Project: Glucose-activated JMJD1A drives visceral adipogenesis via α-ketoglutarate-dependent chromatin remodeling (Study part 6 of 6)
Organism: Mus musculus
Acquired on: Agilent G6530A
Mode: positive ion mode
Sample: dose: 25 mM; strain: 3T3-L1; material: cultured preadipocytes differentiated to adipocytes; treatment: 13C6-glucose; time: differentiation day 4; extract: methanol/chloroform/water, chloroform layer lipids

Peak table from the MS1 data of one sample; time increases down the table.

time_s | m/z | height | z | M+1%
615 | 1482.100 | 3.6e2 | 1 | 87
615 | 117.095 | 2.6e2 | - | -
615 | 172.147 | 5.3e2 | - | -
615 | 771.561 | 4.2e2 | - | -
615 | 822.594 | 3.3e2 | - | -
615 | 714.552 | 2.8e2 | - | -
615 | 1479.109 | 2.7e2 | - | -
616 | 710.539 | 8.7e2 | - | -
616 | 709.539 | 6.4e2 | - | -
616 | 1470.113 | 5.7e2 | 1 | 80
616 | 712.545 | 5.1e2 | - | -
616 | 783.611 | 3.8e2 | - | -
616 | 728.524 | 3.0e2 | - | -
616 | 783.579 | 2.9e2 | - | -
616 | 142.125 | 2.7e2 | - | -
617 | 1500.102 | 4.2e2 | 1 | 95
617 | 818.594 | 3.0e2 | 1 | 53
617 | 703.565 | 2.5e2 | - | -
617 | 820.584 | 6.9e2 | - | -
617 | 1438.084 | 2.8e2 | 1 | 104
617 | 1484.092 | 2.7e2 | 1 | 48
617 | 722.577 | 2.7e2 | - | -
618 | 226.199 | 3.0e2 | - | -
619 | 800.587 | 6.8e2 | 1 | 60
619 | 1408.061 | 3.6e2 | 1 | 98
619 | 812.603 | 8.5e2 | - | -
619 | 172.146 | 5.2e2 | - | -
619 | 296.243 | 4.8e2 | - | -
619 | 174.127 | 3.9e2 | - | -
619 | 420.232 | 2.7e2 | - | -
619 | 821.594 | 2.5e2 | - | -
619 | 282.280 | 2.5e2 | - | -
620 | 111.091 | 4.2e2 | - | -
620 | 680.527 | 2.9e2 | - | -
620 | 924.006 | 2.8e2 | - | -
621 | 802.601 | 4.5e2 | 1 | 41
621 | 109.100 | 3.6e2 | - | -
621 | 434.262 | 3.1e2 | - | -
621 | 168.035 | 2.6e2 | - | -
621 | 814.602 | 2.6e2 | - | -
